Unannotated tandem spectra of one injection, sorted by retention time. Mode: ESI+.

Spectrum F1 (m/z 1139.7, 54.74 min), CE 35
MAJOR (>50%) | 1081.6
MODERATE (15-50%) | 1121.6
MINOR (<15%) | 1010.6, 1081.0

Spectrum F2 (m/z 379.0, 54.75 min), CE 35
MAJOR (>50%) | 311.0
MODERATE (15-50%) | 310.0

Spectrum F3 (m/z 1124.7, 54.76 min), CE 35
MAJOR (>50%) | 1065.6, 1066.6
MODERATE (15-50%) | 1106.6
MINOR (<15%) | 994.6, 995.6, 1105.6

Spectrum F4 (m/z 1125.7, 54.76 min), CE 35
MAJOR (>50%) | 1066.6, 1067.7
MODERATE (15-50%) | 1106.7, 1107.7
MINOR (<15%) | 995.6, 996.7

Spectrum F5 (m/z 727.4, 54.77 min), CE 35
MAJOR (>50%) | 681.7
MODERATE (15-50%) | 278.2, 438.2, 472.7, 485.7, 487.4, 558.5, 597.2, 610.3, 614.9, 682.6, 709.3
MINOR (<15%) | 458.8, 601.6, 640.6, 641.7, 648.3, 708.6

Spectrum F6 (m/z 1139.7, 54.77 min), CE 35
MAJOR (>50%) | 1081.6
MODERATE (15-50%) | 1121.6

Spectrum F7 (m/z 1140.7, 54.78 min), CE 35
MAJOR (>50%) | 1081.6, 1082.6
MODERATE (15-50%) | 1121.7, 1122.6
MINOR (<15%) | 1010.6, 1011.7

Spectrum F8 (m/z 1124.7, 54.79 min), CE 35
MAJOR (>50%) | 1065.7, 1066.7
MODERATE (15-50%) | 1105.7, 1106.7
MINOR (<15%) | 994.5, 995.6, 1095.6

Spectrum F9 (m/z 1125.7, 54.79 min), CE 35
MAJOR (>50%) | 1066.6, 1067.6
MODERATE (15-50%) | 1106.6, 1107.7
MINOR (<15%) | 995.6, 996.6

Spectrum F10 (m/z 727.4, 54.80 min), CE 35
MAJOR (>50%) | 681.6
MODERATE (15-50%) | 321.1, 364.9, 369.6, 381.1, 469.7, 596.4, 598.6, 614.7, 627.5, 641.1, 708.3, 709.4
MINOR (<15%) | 323.4, 524.2, 615.5, 650.0, 721.2

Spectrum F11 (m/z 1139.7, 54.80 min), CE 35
MAJOR (>50%) | 1081.6
MODERATE (15-50%) | 1121.6

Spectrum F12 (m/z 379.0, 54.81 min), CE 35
MAJOR (>50%) | 311.0
MODERATE (15-50%) | 310.0

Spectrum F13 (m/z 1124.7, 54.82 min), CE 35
MAJOR (>50%) | 1065.7, 1066.6
MODERATE (15-50%) | 1105.7, 1106.7
MINOR (<15%) | 994.6, 995.7, 1096.8

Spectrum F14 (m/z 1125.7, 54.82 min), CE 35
MAJOR (>50%) | 1066.8, 1067.7
MODERATE (15-50%) | 1106.6, 1107.7
MINOR (<15%) | 995.5, 996.7, 1065.9, 1097.7

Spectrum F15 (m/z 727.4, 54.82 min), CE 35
MAJOR (>50%) | 681.5
MODERATE (15-50%) | 501.1, 560.5, 598.4, 609.5, 610.6, 614.7, 615.6, 641.4, 709.0, 721.5
MINOR (<15%) | 313.4, 370.3, 468.5, 597.4, 623.4, 657.4, 696.3

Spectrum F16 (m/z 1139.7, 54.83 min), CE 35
MAJOR (>50%) | 1081.6
MODERATE (15-50%) | 1121.6

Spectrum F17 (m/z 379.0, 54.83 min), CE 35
MAJOR (>50%) | 310.9
MODERATE (15-50%) | 309.9

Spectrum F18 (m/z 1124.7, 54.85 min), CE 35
MAJOR (>50%) | 1065.7, 1066.7
MODERATE (15-50%) | 1105.7, 1106.7
MINOR (<15%) | 994.6, 995.6

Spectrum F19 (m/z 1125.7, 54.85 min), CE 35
MAJOR (>50%) | 1066.7, 1067.6
MODERATE (15-50%) | 1106.7, 1107.7
MINOR (<15%) | 995.6, 996.7, 1066.1, 1096.7

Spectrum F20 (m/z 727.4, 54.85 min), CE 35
MAJOR (>50%) | 615.6, 681.5
MODERATE (15-50%) | 369.1, 463.2, 466.2, 485.3, 487.6, 503.5, 531.2, 593.3, 597.5, 610.4, 629.6, 633.8, 670.8, 682.1, 696.2, 710.0

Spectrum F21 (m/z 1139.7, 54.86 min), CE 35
MAJOR (>50%) | 1081.6
MODERATE (15-50%) | 1121.6
MINOR (<15%) | 1010.6

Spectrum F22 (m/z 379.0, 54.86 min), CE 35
MAJOR (>50%) | 311.0
MODERATE (15-50%) | 310.0

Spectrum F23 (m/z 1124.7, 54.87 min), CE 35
MAJOR (>50%) | 1065.6, 1066.6
MODERATE (15-50%) | 1105.7, 1106.7
MINOR (<15%) | 994.6, 995.6

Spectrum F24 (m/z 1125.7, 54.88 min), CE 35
MAJOR (>50%) | 1066.6, 1067.6
MODERATE (15-50%) | 1106.6, 1107.7
MINOR (<15%) | 995.6, 996.6

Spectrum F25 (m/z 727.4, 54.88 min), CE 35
MAJOR (>50%) | 681.5, 708.3
MODERATE (15-50%) | 448.5, 597.2, 609.3, 614.7, 628.9, 641.5, 709.6
MINOR (<15%) | 375.1, 401.0, 425.7, 456.4, 469.5, 483.5, 485.3, 497.5, 556.3

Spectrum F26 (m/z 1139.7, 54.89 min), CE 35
MAJOR (>50%) | 1081.6
MODERATE (15-50%) | 1121.6
MINOR (<15%) | 1081.0

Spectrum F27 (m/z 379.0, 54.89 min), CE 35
MAJOR (>50%) | 311.0
MODERATE (15-50%) | 310.0

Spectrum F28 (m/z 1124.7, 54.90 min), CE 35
MAJOR (>50%) | 1065.7, 1066.6
MODERATE (15-50%) | 1105.7, 1106.6
MINOR (<15%) | 994.6, 995.6

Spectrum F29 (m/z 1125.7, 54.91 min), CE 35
MAJOR (>50%) | 1066.6, 1067.6
MODERATE (15-50%) | 1106.7, 1107.7
MINOR (<15%) | 995.7, 996.7

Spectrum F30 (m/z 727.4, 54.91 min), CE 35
MAJOR (>50%) | 681.4, 709.4
MODERATE (15-50%) | 391.1, 445.3, 475.2, 495.3, 507.5, 511.3, 513.3, 516.6, 532.3, 610.4, 615.4, 708.2
MINOR (<15%) | 276.5, 531.4, 592.5, 614.5

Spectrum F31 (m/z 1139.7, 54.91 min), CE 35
MAJOR (>50%) | 1081.6
MODERATE (15-50%) | 1121.6
MINOR (<15%) | 1010.6

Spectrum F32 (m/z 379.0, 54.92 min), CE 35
MAJOR (>50%) | 311.0
MODERATE (15-50%) | 310.0

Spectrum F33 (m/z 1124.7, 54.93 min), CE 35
MAJOR (>50%) | 1065.7, 1066.7
MODERATE (15-50%) | 1105.6, 1106.6
MINOR (<15%) | 994.6, 995.7, 1038.7

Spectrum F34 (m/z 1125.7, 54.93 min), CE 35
MAJOR (>50%) | 1066.6, 1067.6
MODERATE (15-50%) | 1107.7
MINOR (<15%) | 995.6, 996.6, 1106.7

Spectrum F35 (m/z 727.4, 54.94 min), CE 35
MAJOR (>50%) | 614.5, 659.6, 681.7, 695.3
MODERATE (15-50%) | 315.1, 416.3, 429.9, 467.5, 472.4, 513.3, 555.2, 585.4, 610.0, 624.5, 629.4, 665.2, 667.0, 708.7

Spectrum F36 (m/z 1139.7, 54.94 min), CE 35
MAJOR (>50%) | 1081.6
MODERATE (15-50%) | 1121.6
MINOR (<15%) | 1010.6

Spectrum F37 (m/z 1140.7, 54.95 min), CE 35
MAJOR (>50%) | 1081.7, 1082.6
MODERATE (15-50%) | 1121.7, 1122.6

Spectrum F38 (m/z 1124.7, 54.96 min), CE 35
MAJOR (>50%) | 1065.7, 1066.6
MODERATE (15-50%) | 1105.7, 1106.7
MINOR (<15%) | 994.5, 995.7, 1038.7

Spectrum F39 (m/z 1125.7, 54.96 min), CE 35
MAJOR (>50%) | 1066.8, 1067.7
MODERATE (15-50%) | 1106.7, 1107.7
MINOR (<15%) | 995.7, 996.7, 1039.6, 1065.9, 1097.7

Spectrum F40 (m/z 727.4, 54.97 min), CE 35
MAJOR (>50%) | 545.4, 597.5, 612.5, 615.8, 691.7, 695.4
MODERATE (15-50%) | 293.8, 309.1, 390.6, 488.9, 609.6, 615.2, 627.5, 677.3, 680.9, 681.6, 708.5, 709.4

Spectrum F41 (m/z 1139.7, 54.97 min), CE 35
MAJOR (>50%) | 1081.6
MODERATE (15-50%) | 1121.6

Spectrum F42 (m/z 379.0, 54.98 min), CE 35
MAJOR (>50%) | 311.0
MODERATE (15-50%) | 310.0

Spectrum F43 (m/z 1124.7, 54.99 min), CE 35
MAJOR (>50%) | 1065.7, 1066.7
MODERATE (15-50%) | 1105.7, 1106.7
MINOR (<15%) | 994.6, 995.6, 1038.6

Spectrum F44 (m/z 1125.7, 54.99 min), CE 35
MAJOR (>50%) | 1066.6, 1067.6
MODERATE (15-50%) | 1106.7, 1107.7
MINOR (<15%) | 995.6, 996.6, 1039.6

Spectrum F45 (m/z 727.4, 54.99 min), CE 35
MAJOR (>50%) | 681.6, 709.0
MODERATE (15-50%) | 255.3, 336.2, 339.4, 365.2, 459.7, 473.3, 487.6, 516.5, 538.0, 610.4, 614.7, 615.4, 623.3, 663.4, 695.1, 709.8

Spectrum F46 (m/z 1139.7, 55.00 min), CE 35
MAJOR (>50%) | 1081.6
MODERATE (15-50%) | 1081.0, 1121.6
MINOR (<15%) | 1010.7

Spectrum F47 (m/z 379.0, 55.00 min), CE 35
MAJOR (>50%) | 311.0
MODERATE (15-50%) | 310.0

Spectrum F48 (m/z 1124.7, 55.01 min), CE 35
MAJOR (>50%) | 1065.7, 1066.6
MODERATE (15-50%) | 1105.7, 1106.7
MINOR (<15%) | 994.6, 995.7

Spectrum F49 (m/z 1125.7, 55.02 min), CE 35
MAJOR (>50%) | 1066.6, 1067.7
MODERATE (15-50%) | 1106.7, 1107.7
MINOR (<15%) | 995.6, 996.6

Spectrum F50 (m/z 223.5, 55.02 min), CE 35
MAJOR (>50%) | 159.0, 187.0, 195.0
MODERATE (15-50%) | 188.1, 196.9, 205.0, 207.0
MINOR (<15%) | 160.0, 180.0, 195.9

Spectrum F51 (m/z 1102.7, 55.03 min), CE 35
MAJOR (>50%) | 665.3
MODERATE (15-50%) | 485.3, 486.3, 647.3, 648.3, 666.3, 1043.5, 1083.6, 1084.6
MINOR (<15%) | 339.2, 504.3, 607.2, 608.2, 891.5, 892.4, 970.4, 988.5, 1044.4

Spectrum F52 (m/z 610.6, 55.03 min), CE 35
MAJOR (>50%) | 398.3, 449.2
MODERATE (15-50%) | 195.1, 397.3, 448.2, 450.2, 578.3
MINOR (<15%) | 196.2, 236.2, 365.2, 366.3, 368.3, 369.2, 399.3, 435.3, 436.3, 437.3, 579.4

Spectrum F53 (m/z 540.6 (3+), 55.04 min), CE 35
MAJOR (>50%) | 460.5, 527.4, 736.6, 784.4, 1137.7
MODERATE (15-50%) | 333.4, 471.7, 512.3, 582.9
MINOR (<15%) | 458.5, 491.4

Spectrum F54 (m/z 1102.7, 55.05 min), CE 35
MAJOR (>50%) | 665.3, 666.3
MODERATE (15-50%) | 485.3, 486.3, 647.3, 648.3, 1044.5, 1083.5, 1084.6
MINOR (<15%) | 339.1, 607.3, 608.3, 891.5, 892.4, 893.4, 971.6, 1043.4, 1074.5

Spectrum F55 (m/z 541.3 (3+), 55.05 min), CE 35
MAJOR (>50%) | 737.0
MODERATE (15-50%) | 491.4, 736.3
MINOR (<15%) | 498.0, 509.8, 525.7, 680.3

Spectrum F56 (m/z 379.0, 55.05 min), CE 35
MAJOR (>50%) | 311.0
MODERATE (15-50%) | 310.1

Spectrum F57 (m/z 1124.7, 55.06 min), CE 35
MAJOR (>50%) | 1065.7, 1066.7
MODERATE (15-50%) | 1105.7, 1106.6
MINOR (<15%) | 994.6, 995.6

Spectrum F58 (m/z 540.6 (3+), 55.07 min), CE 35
MAJOR (>50%) | 453.7, 520.1, 737.1
MODERATE (15-50%) | 427.2, 440.4, 462.4, 482.8, 484.3, 644.5, 682.5
MINOR (<15%) | 340.3, 467.2, 472.2, 513.3, 642.3, 1066.9

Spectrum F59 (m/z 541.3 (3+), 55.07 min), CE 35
MAJOR (>50%) | 736.8
MODERATE (15-50%) | 491.5
MINOR (<15%) | 498.1, 509.9, 680.3, 736.2

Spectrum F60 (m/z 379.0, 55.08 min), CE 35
MAJOR (>50%) | 311.0
MODERATE (15-50%) | 310.0

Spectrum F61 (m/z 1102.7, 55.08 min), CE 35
MAJOR (>50%) | 665.3, 666.3
MODERATE (15-50%) | 485.3, 486.2, 647.3, 648.4, 1044.5, 1083.6, 1084.7
MINOR (<15%) | 339.1, 504.3, 607.2, 608.3, 891.5, 892.4, 893.4, 971.4, 1043.4

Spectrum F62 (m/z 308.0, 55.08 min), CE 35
MAJOR (>50%) | 244.1, 265.9, 280.1
MODERATE (15-50%) | 202.0
MINOR (<15%) | 175.1, 208.1, 209.1, 245.2

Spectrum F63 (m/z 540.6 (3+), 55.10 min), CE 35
MAJOR (>50%) | 408.2, 519.4, 736.9
MODERATE (15-50%) | 380.3, 483.0, 491.3, 611.5, 1065.4
MINOR (<15%) | 342.5, 409.5, 512.3, 523.8, 670.6, 995.6

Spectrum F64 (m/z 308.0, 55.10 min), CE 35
MAJOR (>50%) | 244.0, 266.0, 280.0
MODERATE (15-50%) | 202.1
MINOR (<15%) | 175.1, 180.1, 208.1, 209.2, 245.1

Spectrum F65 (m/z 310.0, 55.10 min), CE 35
MAJOR (>50%) | 246.1, 267.9, 282.0
MODERATE (15-50%) | 244.0
MINOR (<15%) | 177.1, 201.9, 204.0, 208.2, 209.2, 245.2, 247.2

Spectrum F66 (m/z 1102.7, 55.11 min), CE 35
MAJOR (>50%) | 665.3
MODERATE (15-50%) | 485.3, 486.3, 647.3, 648.4, 666.3, 1083.6, 1084.6
MINOR (<15%) | 339.1, 487.2, 607.3, 891.5, 892.4, 970.5, 971.5, 988.5, 1043.4, 1044.4

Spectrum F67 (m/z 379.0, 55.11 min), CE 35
MAJOR (>50%) | 311.0
MODERATE (15-50%) | 310.0

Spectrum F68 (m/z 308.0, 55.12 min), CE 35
MAJOR (>50%) | 244.0, 266.0, 280.1
MODERATE (15-50%) | 202.0
MINOR (<15%) | 175.0, 208.1, 209.1, 245.1

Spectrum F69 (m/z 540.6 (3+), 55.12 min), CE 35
MAJOR (>50%) | 249.0, 391.3, 455.1, 458.3, 509.6
MODERATE (15-50%) | 361.5, 464.6, 482.8, 493.0, 512.2, 522.7, 523.4, 569.3, 924.0
MINOR (<15%) | 273.1, 809.3

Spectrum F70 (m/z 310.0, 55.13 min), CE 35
MAJOR (>50%) | 246.1, 267.9, 282.0
MODERATE (15-50%) | 204.0, 244.0
MINOR (<15%) | 177.1, 202.0, 208.2, 209.1, 245.0, 247.2

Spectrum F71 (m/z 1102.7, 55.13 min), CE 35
MAJOR (>50%) | 665.3
MODERATE (15-50%) | 485.3, 647.2, 648.4, 666.3, 1083.5, 1084.5
MINOR (<15%) | 339.2, 486.3, 607.2, 891.4, 892.4, 893.5, 970.5, 971.5, 1043.4, 1044.5

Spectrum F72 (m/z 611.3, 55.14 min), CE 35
MAJOR (>50%) | 398.3, 449.3
MODERATE (15-50%) | 397.3, 399.2, 448.3, 450.2, 578.3
MINOR (<15%) | 195.1, 196.1, 236.2, 365.3, 366.3, 368.3, 369.3, 436.2, 437.2, 579.3, 593.2

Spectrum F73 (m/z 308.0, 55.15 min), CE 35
MAJOR (>50%) | 244.0, 265.9, 280.0
MODERATE (15-50%) | 202.1
MINOR (<15%) | 175.0, 208.2, 209.2, 245.1

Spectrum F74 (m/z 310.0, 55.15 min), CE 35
MAJOR (>50%) | 246.0, 268.0, 282.0
MODERATE (15-50%) | 204.0, 244.0
MINOR (<15%) | 177.1, 202.0, 209.1, 245.0, 247.0

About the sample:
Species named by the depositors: Brassica oleracea var. capitata
Acquired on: LTQ-FT (Thermo Fisher Scientific)
This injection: cultivar: YR Seisyun; tissue: leaf; treatment: 6t compost; organism: Brassica oleracea var. capitata
Study: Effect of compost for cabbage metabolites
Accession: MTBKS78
